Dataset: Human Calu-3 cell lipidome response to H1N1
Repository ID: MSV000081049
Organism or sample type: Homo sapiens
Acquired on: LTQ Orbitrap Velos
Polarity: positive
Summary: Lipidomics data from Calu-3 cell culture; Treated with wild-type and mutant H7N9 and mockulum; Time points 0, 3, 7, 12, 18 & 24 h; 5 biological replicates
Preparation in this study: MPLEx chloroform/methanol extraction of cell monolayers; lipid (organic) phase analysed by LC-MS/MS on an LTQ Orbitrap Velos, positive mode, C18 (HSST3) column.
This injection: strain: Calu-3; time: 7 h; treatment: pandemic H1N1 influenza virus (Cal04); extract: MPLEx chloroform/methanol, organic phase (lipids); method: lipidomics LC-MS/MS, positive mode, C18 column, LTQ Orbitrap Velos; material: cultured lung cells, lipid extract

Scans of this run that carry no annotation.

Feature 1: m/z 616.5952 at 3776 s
strong (>30%): 264.2466 598.5873
medium (5-30%): 250.2143 586.6219
weak (<5%): 282.2528 599.2835

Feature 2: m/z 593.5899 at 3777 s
strong (>30%): 310.3061 327.3324
medium (5-30%): 309.3225

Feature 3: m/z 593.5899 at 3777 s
strong (>30%): 309.2883 327.2926
medium (5-30%): 328.2734 575.6569 576.6617 593.5933

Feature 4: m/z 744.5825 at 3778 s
strong (>30%): 184.0560 684.6138
medium (5-30%): 392.2860 603.5419 683.7001 685.5382 726.6858
weak (<5%): 725.5129

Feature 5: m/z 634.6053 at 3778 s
strong (>30%): 266.3214 616.6653 617.4914
medium (5-30%): 261.2480 264.2551 265.3205 294.3178 295.3524 321.3589 368.4431 384.4110 386.4182 398.4520 406.4756 434.3849 546.4943 549.6629 551.5889 560.7125 576.5811 615.8794
weak (<5%): 598.6595

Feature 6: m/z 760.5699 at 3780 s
strong (>30%): 184.1186
medium (5-30%): 392.2642 538.4763 565.5376 742.6449
weak (<5%): 381.0263 510.4638 636.6802

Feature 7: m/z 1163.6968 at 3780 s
strong (>30%): 659.7772 897.0942 1049.5657 1103.1761 1118.1702 1145.4768 1146.2534
medium (5-30%): 530.1334 592.7031 629.5436 631.4866 766.7360 780.7477 797.7362 805.8134 806.7341 838.8783 945.8997 1007.8085 1023.0172 1087.0338 1110.9296

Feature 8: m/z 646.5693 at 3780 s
strong (>30%): 264.2648
medium (5-30%): 252.2651 282.2750 616.5919 628.5929
weak (<5%): 262.2491

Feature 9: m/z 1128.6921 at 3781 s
strong (>30%): 967.7424 1070.6807 1073.7019 1110.9916
medium (5-30%): 390.1422 412.2554 496.4333 499.3590 592.6147 594.5643 623.4509 653.9485 723.3339 745.6460 812.3022 1046.7583 1071.3756 1076.5717 1082.2369 1086.1588 1098.2493 1105.9012

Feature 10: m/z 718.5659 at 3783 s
strong (>30%): 184.0104
medium (5-30%): 577.5977

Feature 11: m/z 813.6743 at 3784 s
strong (>30%): 183.9981
medium (5-30%): 207.9800 631.6821 632.7664 633.7119 753.6359 754.5880 795.8013
weak (<5%): 606.7250 650.7340 651.7834

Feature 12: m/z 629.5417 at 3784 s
strong (>30%): 95.0843 313.2481 629.5401
medium (5-30%): 93.0688 97.1000 107.0842 109.0998 121.0995 123.1152 131.0837 133.0994 135.1149 145.0992 159.1144 201.1606 215.1760 264.2646 271.2383 285.2536 289.2488 295.2376 341.3001

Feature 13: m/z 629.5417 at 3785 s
strong (>30%): 313.2522 341.3047 611.5716
medium (5-30%): 267.2597 271.1907 285.2877 289.2870 295.2000 299.2476 339.2920 345.3209 347.2716 377.3094 387.3946 389.3784 537.5395 555.6193 573.5925
weak (<5%): 327.2765 356.3222 361.3283 524.6002

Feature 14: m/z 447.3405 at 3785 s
strong (>30%): 149.0213
medium (5-30%): 349.3606

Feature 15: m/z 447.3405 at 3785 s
strong (>30%): 148.9808 289.1110 350.3389 387.0510 387.9135 391.3213 429.2888 436.0749
medium (5-30%): 169.2001 189.0607 293.2046 302.7423 307.1654 309.1296 347.8104 368.1981 405.4056 414.0664 424.2516

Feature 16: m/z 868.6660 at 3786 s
strong (>30%): 184.0826 809.7417 838.1941 850.7944
medium (5-30%): 253.0465 306.0139 421.4797 453.2042 456.2580 464.5483 491.4124 514.3127 543.2800 584.0786 602.9852 685.6884 745.8497 765.5137 792.1372 808.6530 822.4362 846.4131

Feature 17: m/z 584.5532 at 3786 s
strong (>30%): 278.2787 340.3930 467.4742 524.3746 529.2137 538.2686 549.1232 557.2734 560.3982 566.5158 567.4924
medium (5-30%): 389.3976 402.4242 469.8822 475.3683 528.2037 537.1447 556.4376

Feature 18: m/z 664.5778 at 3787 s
strong (>30%): 608.4189
medium (5-30%): 552.3629 607.4301 629.6407 646.6334 647.5764

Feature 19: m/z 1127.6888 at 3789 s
strong (>30%): 842.6779 884.6906 1068.2855 1087.2994 1108.9027 1109.9916
medium (5-30%): 391.0046 464.5281 465.3246 469.1481 494.4689 550.6504 565.2252 614.6122 707.3973 743.7330 770.6305 910.6219 1025.8552 1040.1976 1049.3557 1079.7773

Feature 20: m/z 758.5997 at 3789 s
strong (>30%): 184.1339 392.2355
medium (5-30%): 347.0932 420.2637 502.4074 506.3479 634.7570 660.6141 663.5276 721.6515 722.6842 740.3290

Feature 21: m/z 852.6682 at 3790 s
strong (>30%): 183.9579 793.7538
medium (5-30%): 184.9914 185.9253 669.5985 711.6719 792.5483 809.7417 834.9983
weak (<5%): 765.5692

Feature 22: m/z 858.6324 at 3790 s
strong (>30%): 184.1085 474.3592 673.5908 799.6367
medium (5-30%): 385.2773 492.3240 504.2525 546.4560 593.6656 607.4308 675.5237 704.8694 732.6036 776.9407 800.5963 814.6859 815.6361 817.5110 840.0487 840.7052 841.5225 848.3447

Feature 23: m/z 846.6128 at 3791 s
strong (>30%): 146.9798 184.0708 663.5596 787.5506
medium (5-30%): 185.0745 186.0751 641.5782 705.5700

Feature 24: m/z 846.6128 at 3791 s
strong (>30%): 787.6160
medium (5-30%): 790.4548

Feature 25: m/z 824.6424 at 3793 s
strong (>30%): 183.9804
medium (5-30%): 683.7069 765.5933
weak (<5%): 764.6471

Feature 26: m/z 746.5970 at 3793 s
strong (>30%): 184.0435
medium (5-30%): 505.1102 714.8339

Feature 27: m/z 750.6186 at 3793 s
strong (>30%): 184.0278 185.0015
medium (5-30%): 185.9982 364.3080 390.2132

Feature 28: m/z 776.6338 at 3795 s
strong (>30%): 184.0252 185.0284
medium (5-30%): 186.0108

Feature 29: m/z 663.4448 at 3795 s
strong (>30%): 495.2591 551.3203 607.3820
medium (5-30%): 439.1973 663.4480

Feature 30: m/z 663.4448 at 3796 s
strong (>30%): 607.4084
medium (5-30%): 551.3588
weak (<5%): 608.1719
